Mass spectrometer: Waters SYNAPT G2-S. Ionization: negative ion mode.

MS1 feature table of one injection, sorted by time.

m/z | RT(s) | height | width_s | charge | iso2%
234.044 | 71 | 7.1e2 | 6 | - | -
222.044 | 71 | 7.1e2 | 4 | - | -
181.011 | 71 | 7.1e2 | 5 | - | -
273.951 | 71 | 6.7e2 | 4 | - | -
663.132 | 71 | 5.5e2 | 11 | 1 | -
232.082 | 71 | 5.3e2 | 5 | - | -
129.055 | 71 | 4.6e2 | 7 | - | -
292.085 | 71 | 4.1e2 | 4 | - | -
243.099 | 71 | 2.5e2 | 8 | - | -
200.056 | 72 | 3.6e3 | 4 | - | -
267.108 | 72 | 3.2e3 | 3 | - | -
101.024 | 72 | 1.1e3 | 5 | - | -
304.103 | 72 | 6.7e2 | 11 | - | -
183.028 | 72 | 6.3e2 | 10 | - | -
335.042 | 72 | 4.9e2 | 7 | - | -
395.112 | 72 | 4.4e2 | 5 | - | -
232.028 | 72 | 4.1e2 | 11 | - | -
182.045 | 72 | 2.4e2 | 5 | - | -
369.043 | 72 | 2.4e2 | 5 | - | -
228.050 | 72 | 2.4e2 | 6 | - | -
381.054 | 73 | 3.3e3 | 3 | - | -
218.067 | 73 | 2.7e3 | 4 | - | -
170.045 | 73 | 1.3e3 | 5 | - | -
271.082 | 73 | 1.2e3 | 4 | - | -
272.077 | 73 | 1.1e3 | 4 | - | -
156.066 | 73 | 9.5e2 | 5 | - | -
279.018 | 73 | 8.7e2 | 5 | - | -
254.068 | 73 | 5.4e2 | 9 | - | -
497.114 | 73 | 4.4e2 | 6 | - | -
367.028 | 73 | 3.1e2 | 16 | - | -
216.087 | 73 | 2.9e2 | 6 | - | -
333.108 | 73 | 2.3e2 | 4 | - | -
222.991 | 74 | 3.2e3 | 5 | - | -
170.082 | 74 | 1.6e3 | 4 | - | -
329.051 | 74 | 1.6e3 | 8 | - | -
622.190 | 74 | 1.5e3 | 3 | - | -
146.081 | 74 | 1.4e3 | 4 | - | -
188.056 | 74 | 1.4e3 | 4 | - | -
230.066 | 74 | 9.6e2 | 5 | - | -
403.103 | 74 | 7.7e2 | 4 | - | -
363.091 | 74 | 6.6e2 | 7 | - | -
128.071 | 74 | 5.7e2 | 5 | - | -
261.054 | 74 | 5.7e2 | 4 | - | -
160.062 | 74 | 5.1e2 | 3 | - | -
276.107 | 74 | 3.8e2 | 4 | - | -
121.029 | 74 | 3.3e2 | 6 | - | -
342.080 | 74 | 2.7e2 | 8 | - | -
462.066 | 74 | 2.3e2 | 6 | - | -
308.081 | 75 | 3.2e3 | 5 | - | -
301.056 | 75 | 3.1e3 | 4 | - | -
162.023 | 75 | 3.0e3 | 7 | - | -
172.061 | 75 | 2.2e3 | 4 | - | -
402.996 | 75 | 2.1e3 | 4 | - | -
184.061 | 75 | 2.0e3 | 7 | - | -
418.969 | 75 | 1.8e3 | 4 | - | -
204.088 | 75 | 1.4e3 | 6 | - | -
226.035 | 75 | 5.5e2 | 6 | - | -
212.056 | 75 | 4.0e2 | 6 | - | -
362.053 | 75 | 4.0e2 | 8 | - | -
346.076 | 75 | 2.4e2 | 7 | - | -
123.009 | 75 | 2.2e2 | 12 | - | -
292.048 | 75 | 2.1e2 | 7 | - | -
125.024 | 76 | 3.6e3 | 8 | - | -
188.986 | 76 | 3.3e3 | 7 | - | -
165.021 | 76 | 2.7e3 | 6 | - | -
493.084 | 76 | 2.5e3 | 5 | - | -
167.035 | 76 | 2.4e3 | 6 | - | -
191.056 | 76 | 8.1e2 | 6 | - | -
136.040 | 76 | 7.3e2 | 5 | - | -
231.099 | 76 | 5.8e2 | 5 | - | -
158.082 | 76 | 4.4e2 | 7 | - | -
124.017 | 76 | 3.3e2 | 9 | - | -
109.029 | 76 | 3.2e2 | 8 | - | -
199.003 | 76 | 3.0e2 | 10 | - | -
154.051 | 76 | 2.8e2 | 6 | - | -
145.050 | 76 | 2.8e2 | 7 | - | -
343.916 | 76 | 2.2e2 | 16 | - | -
263.077 | 77 | 4.0e3 | 6 | - | -
320.936 | 77 | 2.0e3 | 8 | - | -
336.910 | 77 | 1.6e3 | 7 | - | -
476.080 | 77 | 1.4e3 | 4 | - | -
117.055 | 77 | 1.3e3 | 4 | - | -
536.046 | 77 | 1.3e3 | 4 | - | -
614.244 | 77 | 1.0e3 | 5 | - | -
470.095 | 77 | 1.0e3 | 5 | - | -
243.099 | 77 | 9.7e2 | 5 | - | -
323.099 | 77 | 8.1e2 | 6 | - | -
345.082 | 77 | 7.9e2 | 6 | - | -
343.066 | 77 | 7.4e2 | 9 | - | -
139.039 | 77 | 5.9e2 | 8 | - | -
355.067 | 77 | 5.2e2 | 12 | - | -
308.100 | 77 | 5.1e2 | 7 | - | -
298.952 | 77 | 4.7e2 | 5 | - | -
148.973 | 77 | 3.4e2 | 6 | - | -
281.028 | 79 | 3.4e3 | 4 | - | -
481.072 | 79 | 2.8e3 | 5 | - | -
244.998 | 79 | 2.3e3 | 13 | - | -
263.023 | 79 | 1.8e3 | 6 | - | -
202.072 | 79 | 1.7e3 | 7 | - | -
231.992 | 79 | 1.7e3 | 5 | - | -
305.055 | 79 | 1.2e3 | 5 | - | -
657.099 | 79 | 1.2e3 | 4 | - | -
130.086 | 79 | 6.9e2 | 8 | - | -
306.063 | 79 | 6.7e2 | 7 | - | -
217.989 | 79 | 5.5e2 | 7 | - | -
140.071 | 79 | 4.0e2 | 8 | - | -
295.128 | 79 | 3.7e2 | 9 | - | -
166.976 | 79 | 2.5e2 | 10 | - | -
549.051 | 79 | 2.4e2 | 7 | - | -
258.992 | 80 | 3.4e3 | 6 | 1 | -
337.078 | 80 | 1.8e3 | 9 | - | -
369.007 | 80 | 1.5e3 | 5 | - | -
383.119 | 80 | 1.4e3 | 3 | - | -
179.035 | 80 | 1.0e3 | 5 | - | -
438.066 | 80 | 8.3e2 | 3 | - | -
250.039 | 81 | 1.5e3 | 5 | - | -
147.066 | 81 | 1.3e3 | 8 | - | -
245.013 | 81 | 6.1e2 | 5 | - | -
202.966 | 81 | 2.6e2 | 9 | - | -
108.045 | 82 | 2.9e3 | 7 | - | -
186.077 | 82 | 2.5e3 | 6 | 1 | -
142.087 | 82 | 9.8e2 | 6 | - | -
114.091 | 82 | 7.2e2 | 4 | - | -
141.019 | 83 | 1.7e3 | 6 | - | -
324.930 | 83 | 9.1e2 | 4 | - | -
513.080 | 83 | 3.1e2 | 8 | - | -
252.055 | 84 | 2.5e3 | 4 | - | -
230.013 | 84 | 1.1e3 | 4 | - | -
200.002 | 84 | 1.0e3 | 5 | - | -
248.971 | 84 | 8.1e2 | 6 | - | -
155.035 | 84 | 5.4e2 | 4 | - | -
269.125 | 84 | 4.3e2 | 5 | - | -
169.014 | 84 | 3.7e2 | 6 | - | -
402.053 | 84 | 3.4e2 | 7 | - | -
144.066 | 85 | 2.7e3 | 3 | - | -
143.035 | 85 | 2.0e3 | 8 | - | -
341.049 | 85 | 1.3e3 | 3 | 1 | -
639.142 | 85 | 1.3e3 | 6 | - | -
281.090 | 85 | 7.3e2 | 5 | - | -
195.077 | 85 | 5.4e2 | 9 | - | -
206.049 | 85 | 5.0e2 | 8 | - | -
202.018 | 85 | 4.9e2 | 6 | - | -
231.098 | 85 | 4.5e2 | 4 | - | -
100.076 | 85 | 4.0e2 | 8 | - | -
422.074 | 85 | 2.6e2 | 6 | - | -
716.229 | 85 | 2.2e2 | 5 | - | -
326.052 | 86 | 2.4e3 | 4 | - | -
373.100 | 86 | 1.2e3 | 3 | - | -
512.069 | 86 | 9.1e2 | 15 | - | -
338.051 | 86 | 8.4e2 | 7 | 1 | -
145.050 | 86 | 7.6e2 | 6 | - | -
213.089 | 86 | 6.7e2 | 9 | - | -
192.981 | 86 | 4.3e2 | 8 | - | -
178.051 | 86 | 3.7e2 | 4 | - | -
202.108 | 86 | 2.7e2 | 4 | - | -
200.092 | 87 | 2.3e3 | 5 | - | -
493.085 | 87 | 2.2e3 | 5 | - | -
432.126 | 87 | 8.9e2 | 7 | - | -
367.034 | 87 | 8.8e2 | 4 | - | -
251.070 | 87 | 8.7e2 | 5 | - | -
301.104 | 87 | 8.4e2 | 7 | - | -
278.069 | 87 | 8.4e2 | 7 | - | -
532.039 | 87 | 6.5e2 | 5 | - | -
238.076 | 87 | 6.4e2 | 5 | - | -
317.051 | 87 | 5.4e2 | 8 | - | -
267.066 | 87 | 5.0e2 | 6 | - | -
259.095 | 87 | 4.1e2 | 11 | - | -
341.111 | 87 | 3.7e2 | 7 | - | -
342.085 | 87 | 3.6e2 | 5 | - | -
170.046 | 88 | 2.2e3 | 6 | - | -
344.099 | 88 | 1.8e3 | 5 | - | -
205.072 | 88 | 1.7e3 | 6 | - | -
334.115 | 88 | 1.7e3 | 4 | - | -
126.055 | 88 | 1.5e3 | 5 | - | -
327.131 | 88 | 1.4e3 | 5 | - | -
398.147 | 88 | 1.4e3 | 6 | - | -
481.106 | 88 | 1.4e3 | 6 | - | -
172.098 | 88 | 1.1e3 | 7 | - | -
210.038 | 88 | 1.1e3 | 5 | - | -
250.039 | 88 | 1.0e3 | 4 | - | -
246.008 | 88 | 1.0e3 | 7 | - | -
232.028 | 88 | 9.0e2 | 8 | - | -
226.012 | 88 | 7.2e2 | 5 | - | -
188.056 | 88 | 5.0e2 | 7 | - | -
515.067 | 88 | 4.8e2 | 8 | - | -
281.074 | 88 | 3.9e2 | 4 | - | -
249.060 | 88 | 3.8e2 | 7 | - | -
116.035 | 90 | 2.8e3 | 4 | - | -
340.068 | 90 | 2.3e3 | 5 | - | -
409.125 | 90 | 1.6e3 | 4 | - | -
206.977 | 90 | 1.4e3 | 5 | - | -
383.121 | 90 | 1.3e3 | 5 | - | -
241.083 | 90 | 1.1e3 | 5 | - | -
345.140 | 90 | 8.3e2 | 4 | - | -
254.991 | 90 | 7.8e2 | 10 | - | -
344.039 | 90 | 4.4e2 | 5 | - | -
266.092 | 90 | 3.0e2 | 9 | - | -
200.953 | 90 | 2.2e2 | 9 | - | -
219.078 | 91 | 2.2e3 | 3 | - | -
245.060 | 91 | 2.2e3 | 5 | - | -
313.057 | 91 | 2.0e3 | 5 | - | -
157.077 | 91 | 1.9e3 | 3 | - | -
299.077 | 91 | 1.9e3 | 5 | - | -
286.093 | 91 | 1.6e3 | 5 | - | -
276.108 | 91 | 1.2e3 | 3 | - | -
353.109 | 91 | 7.4e2 | 7 | - | -
287.074 | 91 | 4.8e2 | 9 | - | -
302.088 | 91 | 4.6e2 | 5 | - | -
417.103 | 91 | 3.9e2 | 13 | - | -
341.086 | 91 | 3.8e2 | 5 | - | -
345.081 | 91 | 3.6e2 | 8 | - | -
213.088 | 92 | 3.4e3 | 3 | - | -
519.099 | 92 | 3.1e3 | 4 | 1 | -
485.092 | 92 | 2.8e3 | 4 | 1 | -
330.077 | 92 | 2.7e3 | 4 | - | -
501.067 | 92 | 1.4e3 | 3 | - | -
248.023 | 92 | 1.2e3 | 4 | - | -
207.044 | 92 | 5.1e2 | 3 | - | -
486.088 | 92 | 3.5e2 | 8 | - | -
165.020 | 92 | 3.0e2 | 5 | - | -
379.036 | 92 | 2.9e2 | 7 | - | -
600.070 | 92 | 2.9e2 | 11 | - | -
538.144 | 92 | 2.6e2 | 7 | - | -
305.047 | 93 | 3.5e3 | 4 | - | -
203.997 | 93 | 3.3e3 | 5 | - | -
265.093 | 93 | 3.1e3 | 8 | - | -
297.119 | 93 | 3.0e3 | 4 | - | -
241.046 | 93 | 1.5e3 | 3 | - | -
171.066 | 93 | 1.4e3 | 5 | - | -
454.194 | 93 | 9.8e2 | 5 | - | -
183.023 | 93 | 8.8e2 | 4 | - | -
598.249 | 93 | 8.7e2 | 5 | - | -
397.008 | 93 | 8.0e2 | 4 | - | -
266.034 | 93 | 6.9e2 | 12 | - | -
260.072 | 93 | 6.3e2 | 3 | - | -
508.112 | 93 | 6.0e2 | 6 | - | -
504.099 | 93 | 5.3e2 | 4 | - | -
307.052 | 93 | 5.0e2 | 4 | - | -
277.002 | 94 | 2.7e3 | 9 | 1 | -
205.035 | 94 | 2.2e3 | 5 | - | -
470.094 | 94 | 1.8e3 | 7 | 1 | -
280.973 | 94 | 1.7e3 | 5 | - | -
440.084 | 94 | 1.6e3 | 5 | 1 | -
389.109 | 94 | 1.6e3 | 5 | - | -
227.055 | 94 | 1.0e3 | 6 | - | -
145.014 | 94 | 9.1e2 | 23 | - | -
296.947 | 94 | 9.1e2 | 6 | - | -
388.088 | 94 | 8.5e2 | 6 | - | -
215.001 | 94 | 7.0e2 | 10 | - | -
145.050 | 94 | 6.8e2 | 6 | - | -
477.092 | 94 | 6.2e2 | 5 | - | -
279.071 | 94 | 5.8e2 | 8 | - | -
128.071 | 94 | 5.7e2 | 12 | - | -
717.118 | 94 | 5.5e2 | 4 | - | -
300.123 | 94 | 5.4e2 | 5 | - | -
318.131 | 94 | 4.9e2 | 5 | - | -
220.976 | 95 | 2.4e3 | 4 | - | -
220.000 | 95 | 2.4e3 | 8 | - | -
540.243 | 95 | 2.3e3 | 4 | - | -
172.061 | 95 | 1.8e3 | 12 | - | -
354.083 | 95 | 1.3e3 | 4 | - | -
192.981 | 95 | 8.5e2 | 4 | - | -
177.010 | 95 | 8.4e2 | 3 | - | -
188.986 | 95 | 6.2e2 | 6 | - | -
290.033 | 95 | 4.3e2 | 5 | - | -
166.050 | 95 | 3.4e2 | 9 | - | -
574.095 | 96 | 1.5e3 | 3 | - | -
187.007 | 96 | 1.0e3 | 6 | - | -
360.141 | 96 | 8.0e2 | 7 | - | -
243.051 | 96 | 6.5e2 | 7 | - | -
351.091 | 96 | 5.4e2 | 4 | - | -
307.101 | 96 | 4.9e2 | 13 | - | -
394.079 | 96 | 4.6e2 | 6 | - | -
200.985 | 96 | 3.5e2 | 7 | - | -
244.082 | 97 | 3.7e3 | 4 | - | -
252.054 | 97 | 3.5e3 | 4 | - | -
160.061 | 97 | 2.4e3 | 4 | - | -
275.023 | 97 | 2.0e3 | 4 | - | -
184.061 | 97 | 1.8e3 | 4 | - | -
178.053 | 97 | 1.1e3 | 6 | - | -
140.071 | 97 | 1.0e3 | 6 | - | -
418.129 | 97 | 9.6e2 | 9 | - | -
368.099 | 97 | 6.3e2 | 4 | - | -
135.045 | 97 | 4.7e2 | 7 | - | -
500.107 | 97 | 2.5e2 | 6 | - | -
267.073 | 98 | 3.3e3 | 6 | - | -
336.073 | 98 | 2.6e3 | 7 | - | -
224.057 | 98 | 1.8e3 | 8 | - | -
234.992 | 98 | 1.5e3 | 5 | - | -
360.095 | 98 | 1.0e3 | 7 | - | -
410.072 | 98 | 9.2e2 | 5 | - | -
245.024 | 98 | 8.6e2 | 8 | - | -
179.055 | 98 | 8.0e2 | 8 | - | -
405.142 | 98 | 7.5e2 | 7 | - | -
375.130 | 98 | 6.8e2 | 13 | - | -
328.115 | 98 | 4.7e2 | 8 | - | -
315.120 | 98 | 3.6e2 | 6 | - | -
291.018 | 99 | 3.9e3 | 10 | - | -
250.074 | 99 | 3.4e3 | 5 | - | -
452.084 | 99 | 3.2e3 | 6 | 1 | -
302.082 | 99 | 2.7e3 | 5 | - | -
339.069 | 99 | 2.3e3 | 4 | - | -
143.035 | 99 | 2.0e3 | 5 | - | -
642.132 | 99 | 2.0e3 | 5 | - | -
413.166 | 99 | 1.9e3 | 4 | - | -
220.993 | 99 | 1.8e3 | 9 | - | -
320.091 | 99 | 1.7e3 | 4 | - | -
232.082 | 99 | 1.6e3 | 10 | - | -
213.088 | 99 | 1.5e3 | 5 | - | -
335.099 | 99 | 1.3e3 | 13 | - | -
121.030 | 99 | 1.3e3 | 4 | - | -
200.056 | 99 | 1.1e3 | 5 | - | -
243.045 | 99 | 9.8e2 | 5 | - | -
505.120 | 99 | 9.7e2 | 8 | - | -
382.118 | 99 | 9.3e2 | 13 | - | -
311.125 | 99 | 8.9e2 | 5 | - | -
506.128 | 99 | 5.4e2 | 7 | - | -
156.067 | 99 | 4.8e2 | 7 | - | -
203.056 | 99 | 4.8e2 | 17 | - | -
285.109 | 99 | 4.6e2 | 10 | - | -
347.098 | 101 | 3.9e3 | 5 | - | -
281.125 | 101 | 3.8e3 | 5 | - | -
273.061 | 101 | 3.0e3 | 7 | - | -
213.040 | 101 | 2.9e3 | 8 | - | -
361.115 | 101 | 2.0e3 | 4 | - | -
353.108 | 101 | 1.3e3 | 5 | - | -
435.077 | 101 | 1.2e3 | 7 | - | -
257.078 | 101 | 1.1e3 | 10 | - | -
355.069 | 101 | 5.3e2 | 15 | - | -
405.102 | 101 | 4.8e2 | 13 | - | -
148.040 | 102 | 3.8e3 | 3 | - | -
296.100 | 102 | 3.0e3 | 5 | 1 | -
415.089 | 102 | 2.8e3 | 6 | 1 | -
641.076 | 102 | 2.5e3 | 5 | - | -
417.103 | 102 | 1.4e3 | 4 | - | -
204.998 | 102 | 1.2e3 | 11 | - | -
597.159 | 102 | 1.2e3 | 3 | - | -
123.008 | 102 | 5.8e2 | 11 | - | -
342.070 | 102 | 5.8e2 | 7 | - | -
201.040 | 102 | 4.3e2 | 7 | - | -
241.979 | 102 | 3.9e2 | 5 | - | -
663.130 | 102 | 3.8e2 | 6 | - | -
191.056 | 103 | 3.8e3 | 6 | - | -
243.992 | 103 | 3.6e3 | 4 | - | -
419.120 | 103 | 3.4e3 | 4 | 1 | -
293.087 | 103 | 3.4e3 | 4 | - | -
214.072 | 103 | 3.3e3 | 3 | - | -
252.088 | 103 | 3.2e3 | 5 | - | -
491.104 | 103 | 2.7e3 | 3 | - | -
409.044 | 103 | 2.7e3 | 4 | - | -
243.135 | 103 | 2.7e3 | 6 | - | -
288.018 | 103 | 2.0e3 | 6 | - | -
115.039 | 103 | 1.9e3 | 5 | - | -
283.044 | 103 | 1.4e3 | 4 | - | -
380.099 | 103 | 8.4e2 | 6 | - | -
101.060 | 103 | 7.9e2 | 4 | - | -
348.088 | 103 | 7.0e2 | 10 | - | -
339.074 | 104 | 2.3e3 | 4 | - | -
129.055 | 104 | 2.1e3 | 3 | - | -
227.067 | 104 | 1.7e3 | 8 | - | -
256.083 | 104 | 1.6e3 | 4 | - | -
246.007 | 104 | 1.4e3 | 13 | - | -
228.087 | 104 | 1.2e3 | 12 | - | -
152.035 | 104 | 1.2e3 | 4 | - | -
384.094 | 104 | 1.2e3 | 5 | - | -
248.971 | 104 | 9.6e2 | 4 | - | -
398.108 | 104 | 8.6e2 | 6 | - | -
276.018 | 104 | 6.7e2 | 11 | - | -
352.067 | 104 | 5.9e2 | 9 | - | -
185.045 | 104 | 5.8e2 | 8 | - | -
253.047 | 104 | 4.7e2 | 9 | - | -
235.119 | 104 | 4.4e2 | 7 | - | -
149.025 | 104 | 4.3e2 | 8 | - | -
265.082 | 105 | 4.2e3 | 4 | - | -
294.065 | 105 | 4.0e3 | 4 | - | -
306.065 | 105 | 3.7e3 | 4 | - | -
605.127 | 105 | 3.7e3 | 5 | - | -
103.003 | 105 | 3.2e3 | 4 | - | -
334.105 | 105 | 2.4e3 | 4 | - | -
173.009 | 105 | 2.3e3 | 4 | - | -
157.014 | 105 | 2.2e3 | 4 | - | -
288.108 | 105 | 2.0e3 | 6 | - | -
347.145 | 105 | 2.0e3 | 10 | - | -
246.098 | 105 | 1.8e3 | 5 | - | -
117.019 | 105 | 1.7e3 | 4 | - | -
377.108 | 105 | 1.3e3 | 10 | - | -
292.049 | 105 | 1.3e3 | 7 | - | -
271.990 | 105 | 1.2e3 | 11 | - | -
533.152 | 105 | 9.4e2 | 7 | - | -
287.034 | 105 | 9.0e2 | 10 | - | -
169.050 | 105 | 8.5e2 | 13 | - | -
115.003 | 105 | 8.5e2 | 14 | - | -
445.099 | 105 | 7.4e2 | 9 | - | -
147.030 | 105 | 5.5e2 | 14 | - | -
230.997 | 106 | 4.2e3 | 4 | - | -
183.066 | 106 | 3.4e3 | 4 | - | -
276.055 | 106 | 2.9e3 | 5 | - | -
425.075 | 106 | 2.5e3 | 3 | - | -
218.013 | 106 | 2.4e3 | 5 | - | -
320.080 | 106 | 2.4e3 | 7 | - | -
